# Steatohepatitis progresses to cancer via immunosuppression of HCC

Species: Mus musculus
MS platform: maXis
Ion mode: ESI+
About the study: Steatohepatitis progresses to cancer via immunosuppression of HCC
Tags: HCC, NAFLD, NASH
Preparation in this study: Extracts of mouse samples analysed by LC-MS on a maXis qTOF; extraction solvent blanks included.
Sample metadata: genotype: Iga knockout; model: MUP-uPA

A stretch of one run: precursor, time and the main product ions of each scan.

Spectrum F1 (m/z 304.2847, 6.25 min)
{"peak_list": [[90.0528, 82], [123.1110, 85], [128.0526, 77], [148.0474, 77], [197.0891, 85], [213.1642, 92], [246.1358, 85], [268.2603, 156], [275.1539, 100], [286.2685, 108], [287.2032, 375], [289.2150, 87], [301.1246, 79], [304.2863, 999]]}

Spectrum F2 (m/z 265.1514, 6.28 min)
{"peak_list": [[131.9707, 459], [172.1214, 554], [196.0842, 540], [205.0468, 432], [223.1118, 419], [224.1230, 446], [233.1250, 661], [235.1166, 661], [242.1940, 459], [243.1202, 446], [244.1165, 688], [245.1349, 500], [246.1392, 999], [265.1484, 459]]}

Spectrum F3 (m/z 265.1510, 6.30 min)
{"peak_list": [[130.0459, 583], [130.9916, 428], [171.0652, 357], [195.1193, 404], [205.0963, 606], [213.0943, 333], [214.1035, 357], [224.1245, 701], [232.1065, 428], [233.1209, 666], [235.1118, 999], [245.1379, 654], [246.1172, 333], [261.0577, 404]]}

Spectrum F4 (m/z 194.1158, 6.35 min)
{"peak_list": [[81.0666, 122], [104.0737, 96], [118.9985, 113], [135.0419, 349], [142.0475, 205], [147.8315, 113], [167.0672, 196], [170.0785, 87], [175.0177, 70], [177.1385, 109], [194.1152, 999]]}

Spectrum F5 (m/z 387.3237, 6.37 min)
{"peak_list": [[115.0850, 683], [116.0692, 221], [147.1195, 302], [199.1441, 186], [309.2565, 394], [325.2510, 337], [326.2581, 208], [337.2538, 208], [353.2540, 191], [355.2652, 355], [369.3181, 440], [371.2572, 979], [385.3197, 489], [387.3187, 999]]}

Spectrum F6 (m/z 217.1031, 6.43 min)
{"peak_list": [[115.0569, 101], [149.1250, 106], [157.0397, 172], [163.1541, 131], [168.0267, 55], [175.0493, 81], [177.0032, 126], [177.1063, 217], [199.0504, 101], [204.1155, 197], [217.1031, 999]]}

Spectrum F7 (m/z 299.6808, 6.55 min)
{"peak_list": [[149.0268, 118], [196.1124, 249], [206.1183, 221], [215.1120, 165], [224.1204, 235], [229.1341, 392], [238.1418, 246], [247.1472, 590], [256.1500, 999], [259.1553, 165], [265.1588, 582], [274.1497, 115], [280.2676, 137], [281.2448, 145]]}

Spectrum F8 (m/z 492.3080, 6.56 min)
{"peak_list": [[86.0927, 111], [93.0656, 51], [104.1043, 185], [146.9818, 114], [184.0725, 611], [243.1738, 60], [285.2425, 115], [383.2958, 62], [432.2273, 56], [471.8004, 76], [474.2946, 63], [489.3245, 65], [490.2881, 412], [492.3106, 999]]}

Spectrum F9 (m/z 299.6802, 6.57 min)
{"peak_list": [[215.1170, 226], [220.1266, 356], [224.1262, 151], [229.1355, 127], [233.1230, 160], [238.1382, 595], [247.1426, 525], [248.1451, 151], [256.1088, 160], [256.1505, 999], [265.1547, 543], [268.1591, 238], [274.1688, 178], [286.1704, 211]]}

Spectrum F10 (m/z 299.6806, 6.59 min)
{"peak_list": [[97.9897, 203], [215.1178, 240], [229.1111, 162], [229.1347, 290], [238.1392, 197], [247.1432, 666], [256.1534, 999], [258.8916, 127], [265.1453, 232], [268.1635, 321], [277.1579, 139], [280.2576, 136], [282.1670, 133], [282.2753, 365]]}

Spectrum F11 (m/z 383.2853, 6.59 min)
{"peak_list": [[104.1071, 469], [131.0839, 999], [147.1126, 555], [159.1186, 469], [160.1184, 481], [161.1323, 604], [173.1338, 543], [175.1524, 469], [185.1330, 493], [209.1530, 493], [215.1430, 666], [251.1797, 518], [367.2309, 506], [381.2172, 531]]}

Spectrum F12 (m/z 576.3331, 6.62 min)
{"peak_list": [[252.2685, 120], [259.0333, 106], [264.2710, 641], [265.2734, 105], [278.2211, 59], [282.2817, 147], [318.3075, 76], [528.3077, 144], [540.3073, 60], [558.3210, 999], [559.3280, 180], [560.3383, 77], [573.3508, 102], [576.3318, 232]]}

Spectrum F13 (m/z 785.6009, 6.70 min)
{"peak_list": [[104.1043, 34], [184.0723, 315], [185.0757, 24], [258.1039, 15], [318.3010, 80], [355.2630, 20], [356.2670, 15], [357.2786, 196], [358.2805, 38], [375.2841, 24], [450.2974, 65], [468.3087, 999], [469.3098, 256], [470.3088, 33]]}

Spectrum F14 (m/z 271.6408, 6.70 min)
{"peak_list": [[147.0723, 274], [154.9435, 329], [167.0325, 329], [178.0476, 329], [184.0713, 999], [192.9547, 527], [200.1590, 362], [202.0906, 395], [211.9752, 329], [229.1485, 318], [240.0982, 538], [255.2099, 274], [256.2607, 351], [262.8465, 472]]}

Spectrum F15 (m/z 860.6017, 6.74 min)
{"peak_list": [[104.1046, 22], [124.9987, 11], [184.0720, 230], [185.0749, 24], [285.2437, 12], [357.2806, 13], [450.2975, 26], [468.3071, 999], [469.3122, 215], [470.3124, 39]]}

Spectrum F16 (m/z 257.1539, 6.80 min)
{"peak_list": [[81.0679, 209], [107.0838, 150], [109.0996, 192], [177.0832, 156], [184.0960, 175], [197.1046, 181], [216.1266, 194], [225.1329, 999], [233.1307, 207], [234.1371, 757], [237.1386, 386], [243.1406, 145], [246.1461, 709], [255.1547, 210]]}

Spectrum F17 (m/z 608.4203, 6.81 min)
{"peak_list": [[215.1780, 64], [357.2790, 972], [358.2802, 221], [395.2243, 165], [396.2241, 67], [413.2363, 370], [431.2460, 401], [432.2474, 144], [447.2445, 169], [449.2576, 406], [450.2625, 98], [467.2683, 212], [599.4171, 117], [608.4210, 999]]}

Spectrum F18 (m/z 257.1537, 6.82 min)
{"peak_list": [[81.0670, 200], [93.0672, 214], [170.0759, 166], [197.1010, 165], [199.0588, 138], [207.1177, 327], [216.1275, 131], [225.1326, 842], [233.1299, 253], [234.1376, 999], [235.1442, 109], [237.1419, 186], [243.1393, 140], [246.1474, 743]]}

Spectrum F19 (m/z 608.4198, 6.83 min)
{"peak_list": [[247.1652, 111], [357.2782, 999], [358.2797, 332], [412.2740, 128], [413.2368, 272], [414.2408, 133], [429.2251, 148], [431.2461, 484], [447.2402, 240], [448.2491, 124], [449.2552, 493], [467.2632, 236], [599.4094, 148], [608.4199, 734]]}

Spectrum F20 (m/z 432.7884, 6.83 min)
{"peak_list": [[119.0833, 167], [357.2786, 999], [358.2874, 162], [395.2245, 230], [396.2299, 117], [403.2658, 414], [411.7691, 112], [412.2754, 849], [412.7765, 526], [413.2378, 378], [414.2422, 154], [421.2792, 489], [421.7802, 185], [431.2463, 702]]}

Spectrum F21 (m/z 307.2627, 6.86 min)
{"peak_list": [[81.0662, 336], [95.0825, 264], [109.0999, 132], [121.0983, 81], [135.1163, 145], [138.1378, 82], [149.0125, 106], [149.1358, 94], [173.1307, 106], [187.1458, 134], [243.2097, 94], [261.2239, 334], [262.2188, 100], [307.2637, 999]]}

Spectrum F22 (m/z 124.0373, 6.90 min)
{"peak_list": [[78.0307, 49], [121.0424, 53], [124.0374, 999]]}

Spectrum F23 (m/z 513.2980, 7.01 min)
{"peak_list": [[86.0911, 75], [104.1038, 426], [146.9790, 101], [180.9538, 57], [184.0721, 89], [210.9650, 48], [311.2563, 73], [312.2592, 58], [413.2103, 57], [457.2318, 999], [458.2376, 234], [492.3027, 44], [511.3219, 45], [513.2988, 741]]}

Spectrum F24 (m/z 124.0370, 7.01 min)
{"peak_list": [[84.9571, 61], [90.9446, 51], [124.0367, 999]]}

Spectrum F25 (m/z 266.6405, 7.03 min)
{"peak_list": [[81.0651, 218], [83.0850, 250], [86.0946, 338], [95.0835, 250], [104.1029, 774], [112.9901, 999], [118.9189, 758], [136.9249, 210], [148.9854, 258], [149.0200, 218], [180.9567, 290], [184.0748, 942], [233.1299, 419], [255.1304, 322]]}

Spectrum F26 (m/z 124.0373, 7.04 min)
{"peak_list": [[84.0414, 31], [84.0628, 32], [90.9428, 20], [124.0371, 999]]}

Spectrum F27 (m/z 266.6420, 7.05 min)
{"peak_list": [[83.0812, 902], [95.0838, 596], [104.1060, 516], [109.0666, 516], [115.1117, 644], [131.0085, 999], [131.0336, 532], [155.9957, 660], [158.0381, 967], [162.9474, 902], [186.0804, 532], [214.1136, 612], [227.9402, 758], [248.1228, 532]]}

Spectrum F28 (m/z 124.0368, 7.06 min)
{"peak_list": [[84.9578, 20], [96.0425, 31], [124.0377, 999]]}

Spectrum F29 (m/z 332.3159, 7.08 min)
{"peak_list": [[81.0666, 71], [109.1052, 59], [114.0920, 50], [149.1261, 53], [177.1630, 52], [268.2995, 50], [273.2495, 52], [278.2444, 53], [286.1588, 53], [296.2935, 111], [297.2968, 96], [308.1242, 74], [314.3064, 80], [332.3186, 999]]}

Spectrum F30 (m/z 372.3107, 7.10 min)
{"peak_list": [[81.0685, 30], [85.0256, 244], [145.0596, 15], [161.1336, 16], [211.2053, 33], [229.2089, 16], [313.2395, 67], [314.2448, 38], [339.2455, 16], [342.4113, 19], [354.3106, 24], [355.2659, 27], [357.2793, 27], [372.3115, 999]]}

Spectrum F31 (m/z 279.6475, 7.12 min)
{"peak_list": [[86.0896, 291], [104.1016, 242], [105.0658, 189], [118.9210, 277], [124.9957, 356], [136.9296, 361], [162.9464, 374], [172.9523, 189], [184.0714, 387], [198.9646, 167], [240.0704, 172], [240.0989, 999], [254.9994, 185], [270.1465, 370]]}

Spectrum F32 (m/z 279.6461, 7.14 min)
{"peak_list": [[83.0828, 213], [86.0951, 230], [112.9864, 239], [124.9967, 191], [136.9300, 191], [162.9479, 191], [180.9563, 374], [181.0198, 213], [184.0708, 851], [192.9584, 230], [238.9998, 195], [240.0983, 999], [241.1030, 308], [270.1417, 495]]}

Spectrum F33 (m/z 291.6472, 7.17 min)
{"peak_list": [[86.0934, 326], [104.1049, 265], [118.9195, 373], [124.9984, 278], [130.9972, 187], [162.9434, 234], [175.0798, 143], [180.9582, 347], [181.0235, 408], [184.0707, 369], [191.0623, 148], [231.0567, 139], [239.9915, 139], [240.1012, 999]]}

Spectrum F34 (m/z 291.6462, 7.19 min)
{"peak_list": [[86.0922, 207], [104.1021, 149], [105.1098, 164], [124.9965, 330], [136.9288, 124], [161.0202, 134], [162.9454, 149], [165.0145, 138], [180.0297, 145], [184.0712, 530], [237.0803, 134], [240.0987, 999], [241.1063, 334], [246.1415, 153]]}

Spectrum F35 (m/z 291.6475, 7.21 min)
{"peak_list": [[88.0344, 409], [124.9981, 999], [134.0980, 397], [136.9290, 867], [149.0108, 385], [151.0126, 385], [157.9884, 433], [180.9515, 457], [181.0273, 831], [199.0580, 337], [237.1352, 361], [240.0968, 674], [243.0259, 349], [251.0625, 518]]}

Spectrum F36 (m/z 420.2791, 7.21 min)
{"peak_list": [[97.0976, 21], [109.0993, 28], [133.1004, 23], [134.0247, 105], [174.0575, 68], [179.0351, 130], [210.0809, 90], [285.2418, 554], [286.2469, 71], [374.2765, 36], [389.2330, 35], [402.2657, 26], [418.2950, 37], [420.2771, 999]]}

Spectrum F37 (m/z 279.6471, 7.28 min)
{"peak_list": [[104.1056, 533], [112.9919, 339], [118.9191, 176], [124.9978, 293], [130.9986, 191], [136.9293, 268], [154.9420, 148], [158.0356, 171], [162.9449, 438], [184.0720, 999], [198.9656, 454], [210.9681, 250], [240.0999, 242], [271.1433, 194]]}

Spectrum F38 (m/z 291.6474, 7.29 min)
{"peak_list": [[81.0661, 277], [86.0937, 312], [104.1041, 370], [119.0873, 204], [136.9296, 535], [154.9403, 195], [162.9462, 381], [167.0444, 327], [180.9510, 199], [184.0724, 999], [198.9632, 355], [210.9654, 243], [228.9791, 366], [240.0993, 349]]}

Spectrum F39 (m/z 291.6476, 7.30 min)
{"peak_list": [[86.0940, 194], [104.1038, 416], [112.9879, 325], [118.9198, 169], [136.9275, 148], [154.9402, 145], [158.0394, 185], [162.9435, 99], [167.0429, 116], [184.0730, 999], [198.9686, 148], [216.9777, 148], [240.0982, 137], [258.0477, 100]]}

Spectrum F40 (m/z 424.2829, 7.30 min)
{"peak_list": [[104.1091, 12], [155.0099, 49], [198.0536, 21], [252.2690, 486], [253.2705, 74], [270.2795, 131], [271.2816, 22], [350.2461, 53], [381.2177, 11], [406.2685, 33], [407.2798, 14], [408.2809, 15], [422.3289, 52], [424.2832, 999]]}

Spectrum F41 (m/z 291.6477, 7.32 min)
{"peak_list": [[91.0514, 254], [104.1054, 312], [112.9887, 177], [124.9983, 324], [136.9295, 322], [167.0449, 154], [172.9499, 280], [180.9561, 254], [184.0723, 999], [198.9663, 563], [210.9671, 361], [240.1006, 371], [254.9944, 154], [283.1436, 271]]}

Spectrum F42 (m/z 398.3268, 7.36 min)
{"peak_list": [[83.0819, 15], [85.0255, 193], [120.0598, 8], [121.0989, 9], [144.0991, 12], [237.2173, 9], [240.2595, 10], [283.1929, 12], [299.2389, 9], [339.2513, 51], [340.2509, 15], [366.2998, 8], [383.2937, 10], [398.3274, 999]]}

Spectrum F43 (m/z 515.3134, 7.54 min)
{"peak_list": [[86.0937, 75], [104.1043, 494], [105.1065, 32], [146.9798, 111], [162.9449, 37], [184.0721, 47], [313.2735, 155], [314.2751, 46], [449.1979, 20], [459.2478, 999], [460.2511, 171], [478.3299, 75], [479.3319, 26], [515.3127, 635]]}

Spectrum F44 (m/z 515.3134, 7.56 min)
{"peak_list": [[86.0938, 87], [104.1044, 525], [105.1085, 23], [146.9796, 102], [162.9455, 33], [180.9560, 34], [184.0727, 45], [313.2735, 147], [314.2763, 31], [459.2480, 999], [460.2520, 167], [478.2643, 23], [478.3286, 72], [515.3141, 874]]}

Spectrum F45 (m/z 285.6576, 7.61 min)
{"peak_list": [[104.1041, 356], [112.9887, 276], [124.9993, 203], [136.9303, 483], [137.1687, 185], [154.9413, 240], [162.9471, 261], [180.9570, 233], [184.0729, 639], [198.9687, 225], [210.9641, 283], [268.2983, 999], [269.2986, 174], [277.1536, 858]]}

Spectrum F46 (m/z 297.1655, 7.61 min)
{"peak_list": [[83.0874, 125], [149.0238, 128], [178.9144, 149], [184.0706, 500], [196.9253, 132], [239.2350, 278], [240.0957, 125], [255.9987, 999], [270.9769, 139], [274.0110, 229], [277.1423, 305], [279.2284, 128], [285.1412, 222], [286.1599, 250]]}

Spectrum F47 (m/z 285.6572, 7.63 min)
{"peak_list": [[112.9986, 138], [135.9445, 138], [136.9320, 162], [158.0402, 155], [162.9482, 201], [184.0711, 247], [226.0113, 141], [240.0942, 219], [244.0329, 265], [268.1488, 332], [268.2981, 999], [269.3010, 470], [276.8156, 145], [277.1529, 914]]}

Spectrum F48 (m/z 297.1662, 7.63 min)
{"peak_list": [[136.9303, 444], [154.9440, 373], [184.0756, 571], [214.9364, 389], [224.0009, 436], [237.9921, 690], [239.2379, 738], [240.1035, 428], [256.0053, 999], [270.9736, 476], [276.1351, 516], [277.1546, 634], [282.2797, 444], [286.1698, 365]]}

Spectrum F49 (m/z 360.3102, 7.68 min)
{"peak_list": [[102.0521, 134], [252.2685, 79], [253.2738, 47], [254.2854, 70], [264.2700, 371], [265.2510, 118], [265.2746, 64], [282.2776, 599], [283.2833, 70], [300.2890, 85], [324.2876, 241], [342.3000, 999], [343.3032, 147], [360.3121, 639]]}

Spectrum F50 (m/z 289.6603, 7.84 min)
{"peak_list": [[86.0936, 211], [109.0990, 381], [166.0644, 245], [177.0388, 199], [178.9154, 216], [196.9293, 191], [206.9294, 207], [214.9423, 236], [226.9406, 328], [237.9883, 207], [240.0990, 999], [252.9558, 207], [255.0035, 195], [255.9966, 377]]}

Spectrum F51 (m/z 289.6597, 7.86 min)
{"peak_list": [[81.0684, 400], [95.0817, 338], [109.1023, 324], [131.0042, 296], [162.9437, 331], [184.0730, 400], [196.9323, 434], [199.9427, 317], [200.9471, 351], [228.9791, 379], [240.1011, 999], [244.9505, 420], [256.0042, 510], [280.1333, 310]]}

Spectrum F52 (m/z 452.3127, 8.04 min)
{"peak_list": [[95.0821, 20], [155.0071, 50], [162.0161, 19], [219.1770, 19], [239.2755, 21], [280.3008, 365], [281.3019, 65], [298.3096, 108], [299.3123, 29], [378.2715, 19], [434.3076, 36], [435.3021, 25], [450.3567, 129], [452.3152, 999]]}

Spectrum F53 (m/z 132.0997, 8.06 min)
{"peak_list": [[86.0933, 931], [97.0085, 136], [114.9627, 65], [132.1005, 999]]}

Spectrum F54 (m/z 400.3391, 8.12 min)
{"peak_list": [[85.0252, 164], [107.0827, 51], [109.0990, 46], [121.0981, 51], [123.1140, 33], [133.0994, 34], [149.1281, 29], [161.1284, 49], [191.1801, 31], [229.1946, 52], [323.2757, 83], [341.2707, 71], [359.2960, 147], [400.3408, 999]]}

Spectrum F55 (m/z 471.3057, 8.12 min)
{"peak_list": [[75.0407, 22], [95.0843, 31], [97.0992, 30], [98.9814, 190], [111.1148, 39], [155.0087, 999], [156.0102, 25], [173.0193, 290], [229.0467, 400], [297.2763, 68], [395.2567, 63], [428.2102, 42], [469.2904, 385], [471.3047, 120]]}

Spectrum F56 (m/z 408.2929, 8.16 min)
{"peak_list": [[81.0668, 343], [95.0822, 165], [107.0828, 96], [109.0985, 190], [119.0143, 95], [121.0991, 200], [123.1131, 129], [135.1138, 162], [136.0413, 999], [137.1303, 99], [149.1281, 276], [273.2585, 212], [390.2610, 107], [408.2939, 570]]}

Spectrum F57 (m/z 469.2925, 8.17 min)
{"peak_list": [[83.0818, 44], [97.0977, 44], [98.9814, 213], [155.0092, 999], [156.0125, 40], [173.0195, 276], [221.2230, 31], [229.0464, 511], [230.0516, 34], [297.2779, 59], [395.2565, 133], [428.2168, 91], [429.2125, 19], [469.2937, 611]]}

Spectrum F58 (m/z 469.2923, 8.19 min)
{"peak_list": [[83.0827, 34], [97.0981, 43], [98.9813, 274], [125.1303, 48], [155.0088, 999], [156.0114, 39], [173.0193, 248], [229.0455, 624], [230.0462, 34], [297.2787, 91], [395.2583, 191], [396.2535, 36], [428.2150, 127], [469.2906, 764]]}

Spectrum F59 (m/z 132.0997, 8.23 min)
{"peak_list": [[86.0937, 999], [87.0963, 102], [112.0141, 53], [132.1002, 699]]}

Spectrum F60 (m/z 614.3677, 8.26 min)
{"peak_list": [[122.0582, 124], [140.0684, 120], [158.0802, 271], [176.0906, 136], [220.0356, 65], [341.3043, 999], [342.3095, 211], [542.3236, 98], [560.3340, 402], [561.3384, 118], [578.3430, 161], [583.3228, 58], [596.3494, 81], [614.3674, 985]]}

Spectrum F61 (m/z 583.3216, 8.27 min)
{"peak_list": [[98.9845, 72], [155.0083, 975], [184.0721, 256], [267.2650, 69], [317.0657, 146], [335.0073, 67], [341.3047, 999], [342.3069, 262], [343.3072, 64], [421.2667, 140], [422.2744, 68], [565.3205, 272], [566.3136, 140], [583.3195, 425]]}

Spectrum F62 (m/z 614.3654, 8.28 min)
{"peak_list": [[122.0589, 103], [140.0694, 135], [158.0794, 327], [176.0907, 297], [220.0363, 129], [341.3043, 957], [342.3096, 210], [560.3328, 366], [561.3385, 178], [578.3486, 71], [579.3600, 50], [583.3255, 51], [596.3560, 47], [614.3657, 999]]}

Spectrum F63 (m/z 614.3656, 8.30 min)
{"peak_list": [[140.0667, 84], [158.0783, 157], [176.0896, 183], [220.0363, 114], [294.0688, 74], [341.3056, 818], [342.3127, 135], [482.3231, 64], [542.3216, 61], [560.3334, 417], [561.3395, 139], [578.3590, 67], [596.3558, 126], [614.3688, 999]]}

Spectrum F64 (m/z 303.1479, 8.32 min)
{"peak_list": [[88.0369, 807], [118.9191, 294], [124.9948, 173], [136.9305, 999], [154.9401, 425], [172.9484, 327], [184.0723, 543], [192.9567, 189], [210.9646, 178], [228.9744, 302], [240.1005, 365], [291.1661, 230], [292.1406, 272], [301.1468, 351]]}

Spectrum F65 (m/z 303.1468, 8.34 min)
{"peak_list": [[88.0350, 845], [111.1112, 223], [136.9303, 785], [154.9407, 999], [172.9489, 339], [184.0712, 211], [190.9605, 266], [192.9568, 391], [210.9657, 443], [228.9774, 504], [270.1491, 252], [279.1529, 229], [288.1588, 197], [290.1711, 211]]}

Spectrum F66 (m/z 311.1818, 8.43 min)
{"peak_list": [[104.1030, 538], [165.1592, 692], [167.0435, 724], [170.9140, 724], [196.9266, 999], [237.9641, 439], [240.1017, 571], [256.0018, 790], [267.2824, 560], [269.1259, 450], [271.9824, 549], [287.1367, 571], [291.1790, 900], [299.6711, 988]]}

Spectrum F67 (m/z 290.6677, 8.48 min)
{"peak_list": [[104.1043, 367], [105.1050, 326], [112.9889, 428], [124.9993, 999], [136.9276, 367], [157.9655, 510], [166.0639, 428], [184.0745, 918], [240.0693, 999], [242.0870, 347], [252.9512, 326], [268.9565, 612], [273.1491, 632], [284.1674, 571]]}

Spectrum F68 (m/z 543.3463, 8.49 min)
{"peak_list": [[86.0926, 57], [104.1045, 398], [105.1085, 15], [146.9801, 103], [299.2538, 12], [341.3053, 100], [342.3061, 28], [443.2523, 15], [477.2225, 12], [487.2790, 999], [488.2824, 194], [506.3624, 30], [541.3358, 52], [543.3450, 274]]}

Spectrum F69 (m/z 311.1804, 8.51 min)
{"peak_list": [[82.0728, 615], [109.0967, 472], [111.1151, 790], [123.1148, 351], [184.0702, 516], [222.9498, 395], [240.0968, 999], [241.1135, 439], [253.9575, 351], [255.9994, 428], [267.2735, 626], [291.1735, 922], [299.1537, 582], [300.1700, 351]]}

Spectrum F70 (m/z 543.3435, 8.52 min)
{"peak_list": [[86.0932, 113], [104.1046, 450], [105.1079, 18], [146.9809, 102], [180.9551, 20], [184.0742, 17], [240.1003, 20], [341.3035, 133], [342.3075, 17], [487.2794, 999], [488.2801, 140], [506.3603, 25], [541.3336, 27], [543.3453, 249]]}

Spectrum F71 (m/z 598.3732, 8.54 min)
{"peak_list": [[122.0586, 81], [158.0805, 136], [176.0891, 88], [184.0733, 79], [247.2423, 50], [265.2520, 200], [266.2548, 42], [276.0623, 51], [283.2632, 999], [284.2678, 92], [544.3380, 160], [545.3435, 63], [562.3469, 43], [598.3717, 214]]}

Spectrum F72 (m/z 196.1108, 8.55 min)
{"peak_list": [[79.0495, 116], [81.0668, 86], [91.0542, 101], [109.0630, 82], [126.9632, 123], [130.9984, 380], [131.0867, 142], [133.0931, 97], [137.0322, 116], [147.1149, 89], [149.0107, 723], [167.0261, 246], [189.0379, 93], [196.1075, 999]]}

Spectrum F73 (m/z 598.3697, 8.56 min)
{"peak_list": [[122.0572, 310], [140.0683, 102], [158.0814, 350], [176.0876, 260], [184.0709, 226], [220.0357, 78], [265.2524, 170], [276.0614, 152], [283.2634, 999], [284.2685, 103], [341.3073, 93], [544.3387, 492], [545.3453, 178], [598.3726, 423]]}

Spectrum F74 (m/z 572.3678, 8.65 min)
{"peak_list": [[86.0944, 25], [87.0961, 17], [104.1040, 214], [105.1088, 23], [140.0657, 26], [146.9766, 55], [367.3258, 55], [368.3207, 18], [513.2924, 482], [514.2960, 120], [515.2993, 20], [569.3555, 26], [570.4614, 25], [572.3701, 999]]}

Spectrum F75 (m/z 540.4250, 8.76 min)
{"peak_list": [[104.1041, 166], [131.0688, 118], [184.0718, 999], [185.0737, 84], [283.2619, 220], [284.2693, 89], [313.2710, 151], [340.3204, 486], [341.3212, 126], [355.3151, 144], [520.3735, 64], [538.3109, 90], [538.3851, 798], [540.4230, 801]]}

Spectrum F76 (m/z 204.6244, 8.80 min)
{"peak_list": [[81.0675, 53], [85.0608, 35], [95.0847, 95], [97.0986, 46], [107.0832, 77], [123.0796, 35], [123.1146, 36], [130.9991, 451], [135.1172, 54], [149.0086, 206], [167.0220, 199], [193.1162, 999], [194.1169, 37], [202.1203, 159]]}

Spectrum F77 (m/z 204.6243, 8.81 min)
{"peak_list": [[81.0672, 114], [100.9879, 53], [107.0846, 75], [111.0727, 68], [123.1138, 63], [131.0002, 499], [149.0119, 388], [167.0203, 189], [171.0227, 66], [178.1079, 60], [184.1125, 152], [193.0736, 63], [193.1156, 999], [202.1224, 240]]}

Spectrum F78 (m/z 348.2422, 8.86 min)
{"peak_list": [[85.0967, 41], [109.0991, 41], [130.9992, 87], [219.2074, 65], [223.0460, 96], [230.1307, 53], [237.2200, 241], [293.1790, 95], [311.1880, 315], [311.2577, 75], [329.1981, 195], [329.2683, 162], [330.2038, 44], [348.2426, 999]]}

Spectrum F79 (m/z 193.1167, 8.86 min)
{"peak_list": [[81.0633, 333], [83.0843, 205], [86.9703, 256], [121.0941, 359], [130.9996, 410], [135.0438, 512], [149.0127, 269], [154.0949, 243], [168.9413, 423], [175.0523, 346], [184.0924, 282], [189.9987, 423], [193.1134, 999]]}

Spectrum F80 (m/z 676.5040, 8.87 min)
{"peak_list": [[293.1776, 11], [311.1907, 27], [329.1983, 12], [348.2427, 126], [348.7432, 52], [349.2451, 12], [351.2504, 999], [352.2535, 150], [353.2599, 17], [512.3724, 99], [512.8756, 62], [513.3768, 12]]}

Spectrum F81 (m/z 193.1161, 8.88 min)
{"peak_list": [[83.0834, 111], [89.0561, 187], [98.9559, 134], [116.9603, 111], [130.9998, 257], [133.0862, 152], [135.0418, 164], [149.0065, 129], [151.1478, 158], [164.9884, 88], [167.0205, 111], [169.9603, 175], [187.1046, 199], [193.1179, 999]]}

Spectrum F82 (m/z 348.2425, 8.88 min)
{"peak_list": [[81.0678, 71], [95.0839, 54], [97.0981, 74], [131.0008, 57], [135.1122, 64], [219.2106, 68], [237.2204, 236], [255.2392, 54], [293.1784, 151], [311.1877, 241], [311.2581, 167], [329.2005, 177], [329.2697, 140], [348.2436, 999]]}

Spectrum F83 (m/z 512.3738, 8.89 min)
{"peak_list": [[104.1031, 143], [125.0007, 89], [184.0704, 108], [311.1868, 97], [329.1999, 87], [341.3049, 999], [342.3093, 147], [348.2433, 822], [348.7429, 410], [477.3054, 76], [495.3028, 80], [509.3801, 87], [510.3920, 373], [512.3721, 108]]}

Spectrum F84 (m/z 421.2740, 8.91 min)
{"peak_list": [[90.9706, 56], [98.9817, 46], [147.1199, 51], [155.0085, 317], [175.1546, 74], [183.0396, 999], [184.0449, 37], [194.0873, 38], [311.2664, 41], [355.2833, 41], [384.3029, 38], [404.3240, 39], [419.0862, 46], [419.3094, 53]]}

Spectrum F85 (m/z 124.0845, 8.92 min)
{"peak_list": [[80.0439, 82], [83.0404, 108], [84.9507, 67], [90.9458, 172], [99.9484, 41], [116.9707, 76], [124.0847, 999]]}

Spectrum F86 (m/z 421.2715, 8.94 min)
{"peak_list": [[95.0809, 38], [98.9806, 113], [116.9917, 37], [155.0090, 459], [183.0404, 999], [184.0396, 51], [216.1923, 45], [225.1718, 40], [231.1745, 42], [308.2017, 49], [321.2596, 44], [403.3187, 42], [419.2657, 40], [419.3149, 77]]}

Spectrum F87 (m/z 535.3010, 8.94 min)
{"peak_list": [[86.0920, 29], [95.0838, 26], [104.1043, 344], [124.9975, 82], [176.9922, 69], [184.0723, 999], [185.0725, 46], [195.0030, 103], [341.3036, 121], [355.3207, 38], [381.2960, 33], [520.3778, 52], [533.3481, 30], [535.2985, 616]]}

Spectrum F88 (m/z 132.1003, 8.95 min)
{"peak_list": [[78.9896, 42], [83.0292, 27], [86.0940, 829], [88.0041, 48], [119.0152, 47], [132.1008, 999]]}

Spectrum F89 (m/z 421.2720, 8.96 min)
{"peak_list": [[85.0969, 59], [95.0847, 40], [98.9813, 111], [148.0096, 41], [154.9868, 35], [155.0094, 517], [165.0993, 43], [183.0398, 999], [201.0889, 35], [224.1650, 38], [337.1947, 43], [373.2685, 75], [375.3307, 54], [419.3091, 89]]}

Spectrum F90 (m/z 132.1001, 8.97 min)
{"peak_list": [[86.0933, 879], [87.0958, 81], [90.0543, 51], [91.0480, 65], [132.1010, 999]]}

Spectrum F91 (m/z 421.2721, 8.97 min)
{"peak_list": [[98.9824, 115], [155.0089, 443], [161.0318, 61], [169.1157, 58], [183.0404, 999], [184.0400, 91], [239.1655, 57], [311.2328, 82], [374.2623, 245], [383.2794, 69], [400.7989, 57], [403.2711, 70], [419.2808, 64], [419.3185, 173]]}
